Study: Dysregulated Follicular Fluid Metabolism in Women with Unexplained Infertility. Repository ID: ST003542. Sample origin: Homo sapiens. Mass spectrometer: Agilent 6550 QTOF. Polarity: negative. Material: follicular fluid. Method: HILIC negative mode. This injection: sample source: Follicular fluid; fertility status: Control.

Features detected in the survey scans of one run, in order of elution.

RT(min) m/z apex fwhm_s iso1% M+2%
13.76 237.0514 5.3e2 12 - -
13.78 343.1015 5.0e2 24 - -
13.79 402.1268 7.4e2 11 - -
13.79 277.0478 6.6e2 24 - -
13.79 194.8999 5.6e2 171 - -
13.81 359.0919 1.5e3 44 - -
13.81 258.9138 1.4e3 181 - -
13.81 316.0548 6.7e2 24 - -
13.81 330.0693 5.2e2 18 - -
13.81 450.0602 5.0e2 53 - -
13.81 150.8844 5.0e2 43 - -
13.81 321.0654 4.8e2 12 - -
13.81 334.1356 4.6e2 61 - -
13.83 331.1022 1.3e3 12 - -
13.83 208.9276 8.5e2 104 - -
13.83 159.0074 6.2e2 76 - -
13.83 316.0503 5.7e2 34 - -
13.83 202.7971 5.1e2 15 - -
13.86 329.0827 8.5e2 57 - -
13.86 333.0993 7.0e2 23 - -
13.86 261.8851 6.9e2 60 - -
13.86 291.0286 5.4e2 20 - -
13.86 132.9922 4.7e2 10 - -
13.90 267.0634 1.3e3 38 - -
13.90 473.1690 5.5e2 34 - -
13.90 461.1559 5.4e2 37 - -
13.90 457.1774 5.1e2 49 - -
13.92 290.0573 7.1e2 44 - -
13.92 137.0289 6.0e2 28 - -
13.92 412.1039 5.2e2 47 - -
13.92 220.0592 5.0e2 10 - -
13.97 212.9634 9.6e2 100 - -
13.97 282.0346 8.1e2 88 - -
13.97 375.0940 4.6e2 6 - -
13.99 361.0954 7.8e2 24 - -
13.99 573.2598 7.0e2 40 - -
13.99 558.1884 5.7e2 155 - -
13.99 289.0563 4.7e2 11 - -
14.01 389.1065 1.1e3 106 - -
14.01 308.0915 5.6e2 35 - -
